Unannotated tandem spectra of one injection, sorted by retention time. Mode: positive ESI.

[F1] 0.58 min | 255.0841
70.0657=13 | 128.0709=12 | 177.2050=7 | 237.0857=7 | 255.0836=100

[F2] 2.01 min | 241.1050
100.9475=6 | 112.0813=6 | 159.0651=10 | 181.0482=7 | 241.1051=100

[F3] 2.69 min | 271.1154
51.0376=5 | 144.1382=15 | 152.0712=7 | 180.0661=10 | 253.1048=8 | 271.1145=100

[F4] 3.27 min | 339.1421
104.1070=7 | 275.2986=6 | 321.1344=10 | 333.1847=7 | 339.1417=100

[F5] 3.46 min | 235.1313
73.9726=4 | 79.0546=5 | 81.0336=8 | 81.0698=5 | 91.0541=9 | 93.0699=11 | 107.0857=7 | 119.0859=9 | 129.0695=6 | 161.0959=5 | 175.0746=9 | 188.1067=6 | 189.0911=5 | 235.1311=100

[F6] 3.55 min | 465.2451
75.9253=4 | 105.9011=4 | 184.0733=11 | 205.7912=5 | 465.2490=100

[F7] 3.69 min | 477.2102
60.0258=3 | 63.8964=2 | 72.0809=4 | 86.0967=5 | 130.1498=3 | 241.8801=3 | 273.2775=3 | 459.1992=7 | 477.2041=100

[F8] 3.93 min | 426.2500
86.1216=6 | 105.0097=6 | 107.0490=8 | 121.0658=8 | 129.0541=9 | 141.0700=7 | 233.9923=6 | 281.1733=7 | 299.1482=12 | 426.2552=100

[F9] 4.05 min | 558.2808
86.0965=27 | 104.1070=100 | 184.0731=82 | 204.1308=8

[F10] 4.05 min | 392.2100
52.0117=7 | 67.0546=7 | 81.0704=11 | 93.0698=11 | 107.0486=8 | 122.1188=9 | 126.9928=8 | 129.0547=10 | 132.1090=8 | 211.7584=9 | 392.2132=100

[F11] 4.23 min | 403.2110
55.0183=6 | 60.0197=5 | 67.0548=7 | 88.0750=5 | 91.0545=11 | 107.0495=11 | 109.0648=9 | 113.0598=6 | 115.0388=15 | 117.0695=7 | 119.0861=7 | 133.0657=8 | 145.0638=7 | 145.1019=8 | 161.0965=8 | 171.0806=7 | 193.8145=7 | 214.0892=8 | 239.2217=7 | 403.2150=100

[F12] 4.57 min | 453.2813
85.0285=100 | 103.9097=55 | 155.0346=57 | 184.0732=92

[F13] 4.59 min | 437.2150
75.0320=4 | 184.0735=11 | 251.0911=5 | 419.2034=7 | 437.2122=100

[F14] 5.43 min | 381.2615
67.9074=2 | 71.0861=3 | 79.0547=2 | 83.0867=2 | 189.0906=2 | 281.1335=3 | 381.2618=100

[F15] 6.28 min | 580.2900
86.0966=26 | 104.1070=72 | 184.0732=100 | 469.1797=6

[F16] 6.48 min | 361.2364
76.0164=6 | 119.0859=7 | 197.0806=12 | 337.2066=10 | 361.2357=100

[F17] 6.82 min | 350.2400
55.0183=5 | 55.0545=5 | 55.9351=5 | 57.0703=5 | 71.0857=6 | 95.0855=6 | 106.1439=6 | 111.0803=9 | 209.1152=7 | 350.2378=100

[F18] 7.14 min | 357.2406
115.9642=22 | 191.8687=5 | 217.7766=5 | 338.3424=19 | 357.2404=100

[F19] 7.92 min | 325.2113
109.8987=4 | 233.9003=9 | 238.8783=5 | 261.8947=23 | 325.2113=100

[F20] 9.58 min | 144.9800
62.9294=19 | 103.9555=12 | 120.9647=2 | 121.9660=100 | 144.9817=3

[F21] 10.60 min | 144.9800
62.9295=20 | 103.9555=12 | 121.9661=100 | 144.9819=3

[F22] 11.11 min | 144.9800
62.9294=20 | 103.9555=10 | 121.9661=100 | 144.9820=3

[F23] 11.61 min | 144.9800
62.9294=21 | 103.9555=11 | 121.9661=100 | 144.9820=3

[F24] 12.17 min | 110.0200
68.9628=5 | 69.9343=25 | 70.9421=4 | 72.9374=6 | 77.9989=17 | 86.0063=2 | 87.0041=100 | 88.0043=7 | 90.9478=4 | 96.0093=9 | 97.0095=3

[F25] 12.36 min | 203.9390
102.0816=5 | 180.8879=29 | 185.9278=48 | 203.9382=100

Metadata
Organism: Mus musculus
Instrument: Q Exactive
Preparation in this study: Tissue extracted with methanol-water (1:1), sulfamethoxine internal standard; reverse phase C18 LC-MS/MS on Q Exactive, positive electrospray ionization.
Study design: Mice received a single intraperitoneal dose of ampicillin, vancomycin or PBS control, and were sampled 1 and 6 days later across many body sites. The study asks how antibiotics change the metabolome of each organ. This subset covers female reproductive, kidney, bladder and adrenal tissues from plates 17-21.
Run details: method: C18 reverse phase, positive ESI, Q Exactive; sex: female; material: kidney; extract: methanol-water (1:1)
Project: ABX 3D Mouse Plates 17-21
